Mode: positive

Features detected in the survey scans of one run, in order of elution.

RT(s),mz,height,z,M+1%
1036,414.251,1.5e1,-,-
1036,674.600,6.5e1,-,-
1036,549.472,4.4e1,-,-
1036,659.587,3.1e1,-,-
1036,673.845,1.6e1,-,-
1036,1042.674,1.6e1,-,-
1037,144.984,4.9e1,-,-
1037,609.558,4.4e1,-,-
1037,399.298,4.4e1,-,-
1037,934.447,3.0e1,-,-
1037,575.368,2.4e1,-,-
1037,504.425,1.8e1,-,-
1037,624.582,7.7e1,-,-
1037,685.579,1.7e1,-,-
1038,650.612,7.9e1,-,-
1038,158.966,5.9e1,-,-
1038,534.462,4.0e1,-,-
1038,997.624,2.4e1,1,42
1038,742.668,2.2e1,-,-
1038,827.335,2.1e1,-,-
1038,525.478,1.9e1,-,-
1038,355.271,1.9e1,-,-
1038,514.504,1.6e1,-,-
1038,413.242,4.7e1,-,-
1038,553.516,4.3e1,-,-
1038,614.522,4.1e1,-,-
1038,520.460,2.7e1,-,-
1039,604.534,7.7e1,1,58
1039,960.510,7.6e1,-,-
1039,523.468,2.4e1,-,-
1039,197.973,1.5e1,-,-
1039,577.508,4.1e1,-,-
1039,598.568,4.0e1,-,-
1039,633.573,4.0e1,-,-
1039,522.474,3.9e1,-,-
1040,618.550,8.3e1,1,52
1040,265.954,8.2e1,-,-
1040,638.608,6.7e1,-,-
1040,182.192,3.3e1,-,-
1040,661.603,3.1e1,-,-
1040,802.713,1.6e1,-,-
1040,635.583,4.7e1,-,-
1040,628.536,4.5e1,-,-
1040,546.461,3.5e1,-,-
1040,102.133,3.5e1,-,-
1040,551.489,3.4e1,-,-
1040,589.502,3.1e1,-,-
1040,637.779,1.5e1,-,-
1041,648.587,7.2e1,-,-
1041,676.631,5.8e1,-,-
1041,574.501,5.1e1,-,-
1041,702.630,3.9e1,-,-
1041,823.474,3.5e1,-,-
1041,575.494,3.3e1,-,-
1041,573.478,3.0e1,-,-
1041,732.668,2.2e1,-,-
1041,632.566,7.6e1,-,-
1041,666.640,4.6e1,-,-
1041,565.514,4.1e1,-,-
1041,586.492,3.6e1,-,-
1041,399.297,3.3e1,-,-
1041,893.404,2.9e1,-,-
1041,542.529,2.7e1,-,-
1042,229.136,3.1e1,-,-
1042,498.871,3.0e1,-,-
1042,684.592,2.9e1,-,-
1042,217.106,2.4e1,-,-
1042,484.464,1.9e1,-,-
1042,610.588,6.2e1,1,57
1042,595.555,4.7e1,-,-
1042,642.553,3.8e1,-,-
1042,469.906,3.0e1,-,-
1042,566.856,2.3e1,-,-
1042,940.530,1.6e1,-,-
1043,624.601,7.9e1,-,-
1043,352.341,7.6e1,-,-
1043,554.529,6.4e1,-,-
1043,455.286,3.7e1,-,-
1043,823.486,3.1e1,-,-
1043,494.445,2.9e1,-,-
1043,556.547,2.8e1,-,-
1043,541.513,2.8e1,-,-
1043,665.626,2.7e1,-,-
1043,558.452,2.3e1,-,-
1043,634.835,2.1e1,-,-
1043,470.446,2.0e1,-,-
1043,578.533,7.9e1,-,-
1043,568.537,6.2e1,-,-
1043,582.562,6.0e1,-,-
1043,562.496,6.0e1,-,-
1043,588.508,5.1e1,-,-
1043,524.475,4.7e1,-,-
1043,510.481,3.7e1,-,-
1043,670.576,3.4e1,-,-
1043,587.487,3.3e1,-,-
1043,468.430,1.6e1,-,-
1044,582.550,7.5e1,-,-
1044,635.596,4.6e1,-,-
1044,581.541,4.1e1,-,-
1044,597.582,4.1e1,-,-
1044,653.632,2.3e1,-,-
1044,550.497,7.0e1,-,-
1044,610.578,6.9e1,-,-
1044,616.532,6.5e1,-,-
1044,600.509,3.7e1,-,-
1044,656.568,3.4e1,-,-
1044,506.441,2.7e1,-,-
1045,536.487,5.5e1,-,-
1045,574.487,5.0e1,-,-
1045,560.478,4.5e1,-,-
1045,633.562,3.6e1,-,-
1045,186.148,2.5e1,-,-
1045,500.486,2.0e1,-,-
1045,632.572,7.0e1,-,-
1045,662.610,6.5e1,-,-
1045,637.595,5.2e1,-,-
1045,539.502,3.2e1,-,-
1045,679.639,2.5e1,-,-
1045,643.547,2.2e1,-,-
1046,725.355,7.6e1,-,-
1046,576.505,6.4e1,-,-
1046,933.423,6.1e1,-,-
1046,686.416,2.9e1,-,-
1046,561.485,2.7e1,-,-
1046,818.492,2.4e1,-,-
1046,854.509,2.3e1,-,-
1046,636.603,8.0e1,-,-
1046,1001.398,7.3e1,-,-
1046,862.539,6.3e1,-,-
1046,676.613,6.1e1,-,-
1046,794.369,5.7e1,-,-
1046,593.547,5.2e1,-,-
1046,665.302,4.5e1,-,-
1046,815.423,4.4e1,-,-
1046,843.467,3.8e1,-,-
1046,759.320,3.3e1,-,-
1046,103.962,1.8e1,-,-
1047,648.596,7.8e1,-,-
1047,566.521,7.3e1,-,-
1047,568.540,6.1e1,1,46
1047,524.484,4.8e1,-,-
1047,553.517,4.2e1,-,-
1047,563.494,3.9e1,-,-
1047,692.652,3.8e1,-,-
1047,1222.644,3.6e1,-,-
1047,609.577,3.6e1,-,-
1047,893.427,2.2e1,-,-
1047,935.447,2.2e1,-,-
1047,660.593,6.3e1,-,-
1047,664.624,6.2e1,-,-
1047,676.626,6.1e1,-,-
1047,644.567,5.9e1,-,-
1047,640.533,3.3e1,-,-
1047,572.484,2.9e1,-,-
1047,484.452,2.0e1,-,-
1048,960.505,4.2e1,-,-
1048,558.460,3.0e1,-,-
1048,625.609,2.8e1,-,-
1048,698.588,2.4e1,-,-
1048,528.514,2.4e1,-,-
1048,493.423,1.7e1,-,-
1048,596.571,7.9e1,-,-
1048,554.520,6.0e1,-,-
1048,548.484,5.2e1,-,-
1048,651.614,4.1e1,-,-
1048,702.660,3.8e1,-,-
1048,605.538,3.8e1,-,-
1048,591.512,3.7e1,-,-
1048,535.465,3.6e1,-,-
1048,419.298,2.7e1,-,-
1048,962.506,2.7e1,-,-
1048,734.715,2.4e1,-,-
1049,961.527,4.2e1,-,-
1049,563.502,4.1e1,-,-
1049,680.645,3.6e1,-,-
1049,510.465,3.6e1,1,50
1049,642.553,3.6e1,-,-
1049,633.574,3.2e1,-,-
1049,421.313,3.1e1,-,-
1049,518.436,2.5e1,-,-
1049,646.578,7.0e1,-,-
1049,538.502,5.8e1,-,-
1049,652.627,5.3e1,-,-
1049,623.576,4.2e1,-,-
1049,712.617,2.6e1,-,-
1049,687.610,2.5e1,-,-
1049,525.480,2.5e1,-,-
1049,415.210,2.2e1,-,-
1050,576.512,7.2e1,-,-
1050,632.562,6.6e1,-,-
1050,602.524,6.0e1,-,-
1050,690.627,5.8e1,-,-
1050,616.543,5.6e1,-,-
1050,536.479,5.3e1,-,-
1050,486.233,4.4e1,-,-
1050,684.589,3.6e1,-,-
1050,555.537,2.5e1,-,-
1050,627.516,1.9e1,-,-
1050,618.552,7.6e1,-,-
1050,526.505,4.3e1,-,-
1050,654.553,3.7e1,-,-
1050,508.456,3.1e1,-,-
1050,532.447,2.9e1,-,-
1050,545.439,2.5e1,-,-
1051,566.526,8.0e1,-,-
1051,265.960,7.7e1,-,-
1051,552.512,7.7e1,-,-
1051,622.402,6.4e1,-,-
1051,609.561,5.2e1,-,-
1051,660.603,5.1e1,-,-
1051,413.248,3.6e1,-,-
1051,520.456,3.4e1,-,-
1051,362.916,3.4e1,-,-
1051,469.896,3.2e1,-,-
1051,703.636,2.2e1,-,-
1051,630.548,5.7e1,-,-
1051,551.495,4.7e1,-,-
1051,597.568,2.8e1,-,-
1051,696.583,2.5e1,-,-
1051,521.441,2.4e1,-,-
1051,514.502,2.3e1,-,-
1051,197.976,1.6e1,-,-
1052,606.555,8.1e1,-,-
1052,590.522,7.6e1,-,-
1052,624.591,6.9e1,-,-
1052,562.487,6.7e1,-,-
1052,621.580,4.5e1,-,-
1052,522.472,4.1e1,-,-
1052,961.508,3.9e1,-,-
1052,537.488,3.4e1,-,-
1052,586.495,3.0e1,-,-
1052,506.436,2.9e1,-,-
1052,774.741,1.5e1,-,-
1052,652.617,5.6e1,-,-
1052,678.636,4.9e1,-,-
1052,658.583,4.0e1,-,-
1052,692.663,4.0e1,-,-
1053,610.572,7.1e1,-,-
1053,554.530,5.5e1,-,-
1053,574.491,5.2e1,-,-
1053,512.484,3.8e1,-,-
1053,656.555,3.0e1,-,-
1053,682.583,2.1e1,-,-
1053,582.554,6.9e1,-,-
1053,664.632,5.2e1,-,-
1053,182.191,4.2e1,-,-
1053,534.466,3.8e1,-,-
1054,620.568,8.2e1,-,-
1054,635.584,4.2e1,-,-
1054,633.567,4.0e1,-,-
1054,637.604,3.7e1,-,-
1054,692.651,3.2e1,-,-
1054,531.415,2.0e1,-,-
1054,618.553,6.2e1,-,-
1054,484.465,2.0e1,-,-
1055,594.559,6.9e1,-,-
1055,644.575,4.9e1,-,-
1055,215.122,3.5e1,-,-
1055,726.642,1.9e1,-,-
1055,338.331,4.1e1,-,-
1055,473.200,3.1e1,-,-
1055,601.508,2.7e1,-,-
1055,603.523,2.7e1,-,-
1055,561.467,2.4e1,-,-
1055,671.585,2.4e1,-,-
1056,129.991,4.6e1,-,-
1056,229.133,3.7e1,-,-
1056,721.522,2.4e1,-,-
1056,514.500,2.0e1,-,-
1056,1222.654,1.5e1,-,-
1056,674.611,5.3e1,-,-
1056,105.959,3.7e1,-,-
1056,588.499,3.6e1,-,-
1056,600.499,2.8e1,-,-
1056,665.624,2.2e1,-,-
1057,103.961,7.3e1,-,-
1057,622.572,7.1e1,-,-
1057,102.132,4.3e1,-,-
1057,651.616,3.5e1,-,-
1057,326.867,2.3e1,-,-
1057,441.274,4.2e1,-,-
1057,273.162,3.7e1,-,-
1057,326.860,2.8e1,-,-
1057,515.332,2.0e1,-,-
1058,564.507,6.1e1,-,-
1058,656.541,3.0e1,-,-
1058,659.579,2.8e1,-,-
1058,731.692,1.7e1,-,-
1058,102.097,1.6e1,-,-
1058,486.223,3.9e1,-,-
1058,563.503,3.2e1,-,-
1058,1142.655,3.1e1,-,-
1058,530.807,3.0e1,-,-
1058,599.499,2.3e1,-,-
1058,796.692,1.8e1,-,-
1058,543.428,1.6e1,-,-
1059,1178.683,4.9e1,-,-
1059,690.637,3.8e1,-,-
1059,959.478,3.8e1,-,-
1059,495.174,2.6e1,-,-
1059,938.698,5.0e1,-,-
1059,1022.571,4.4e1,-,-
1059,441.281,4.3e1,-,-
1059,1210.611,2.9e1,-,-
1060,606.558,6.6e1,-,-
1060,540.517,4.9e1,-,-
1060,638.612,4.2e1,-,-
1060,565.511,3.5e1,-,-
1060,541.502,2.9e1,-,-
1060,839.784,2.6e1,-,-
1060,635.829,1.9e1,-,-
1060,741.811,6.6e1,-,-
1060,1221.615,3.0e1,-,-
1060,909.707,2.4e1,-,-
1060,773.773,2.2e1,-,-
1061,809.808,6.9e1,-,-
1061,537.884,5.5e1,-,-
1061,1314.641,4.2e1,-,-
1061,1142.636,3.6e1,-,-
1061,688.614,3.6e1,-,-
1061,1081.726,3.5e1,-,-
1061,1149.687,3.2e1,-,-
1061,1346.602,2.6e1,-,-
1061,675.616,2.4e1,-,-
1061,1179.665,2.4e1,-,-
1061,940.721,2.0e1,-,-
1061,760.727,1.9e1,-,-
1061,598.789,1.8e1,-,-
1061,1042.717,7.9e1,-,-
1061,1110.701,6.3e1,-,-
1061,620.558,6.1e1,-,-
1061,605.860,6.0e1,-,-
1061,1246.660,5.6e1,-,-
1061,870.716,4.8e1,-,-
1061,840.798,1.6e1,-,-
1062,608.562,7.2e1,-,-
1062,650.605,6.0e1,-,-
1062,802.742,5.9e1,-,-
1062,610.585,5.8e1,-,-
1062,273.157,3.8e1,-,-
1062,614.533,3.3e1,-,-
1062,1278.598,2.5e1,-,-
1062,586.508,2.4e1,-,-
1062,945.759,5.8e1,-,-
1062,673.839,5.5e1,-,-
1062,538.494,5.0e1,-,-
1062,1006.682,4.3e1,-,-
1062,1382.634,3.3e1,-,-
1062,579.533,3.2e1,-,-
1062,294.931,2.4e1,-,-
1062,1045.672,2.2e1,-,-
1062,990.705,1.9e1,-,-
1062,1518.563,1.8e1,-,-
1063,734.747,5.9e1,-,-
1063,877.783,5.8e1,-,-
1063,552.504,5.4e1,-,-
1063,678.637,4.4e1,-,-
1063,617.538,2.4e1,-,-
1063,1618.507,2.3e1,-,-
1063,462.834,1.8e1,-,-
1063,608.573,7.8e1,-,-
1063,580.540,7.4e1,-,-
1063,648.596,7.1e1,1,44
1063,604.531,6.5e1,-,-
1063,401.918,5.3e1,-,-
1063,227.950,1.9e1,-,-
1064,606.550,7.6e1,-,-
1064,636.607,7.2e1,-,-
1064,609.426,5.0e1,-,-
1064,628.528,3.5e1,-,-
1064,539.492,2.9e1,-,-
1064,1043.700,2.3e1,-,-
1064,771.809,2.2e1,-,-
1064,523.475,2.1e1,-,-
1064,659.587,2.0e1,-,-
1064,492.435,1.5e1,-,-
1064,594.550,7.8e1,-,-
1064,578.533,6.7e1,-,-
1064,610.573,6.4e1,-,-
1064,605.867,6.0e1,-,-
1064,672.594,4.3e1,-,-
1064,621.564,3.9e1,-,-
1064,589.496,3.5e1,-,-
1064,1074.642,3.4e1,-,-
1064,611.468,3.0e1,-,-
1064,571.466,2.6e1,-,-
1064,512.477,2.6e1,-,-
1064,1285.683,2.4e1,-,-
1064,506.446,1.7e1,-,-
1065,634.586,7.5e1,-,-
1065,632.570,6.7e1,-,-
1065,596.570,6.1e1,-,-
1065,602.525,5.2e1,-,-
1065,550.491,4.6e1,-,-
1065,686.601,4.2e1,-,-
1065,619.557,3.6e1,-,-
1065,822.456,3.5e1,-,-
1065,663.616,3.5e1,-,-
1065,583.554,2.9e1,-,-
1065,1045.692,1.7e1,-,-
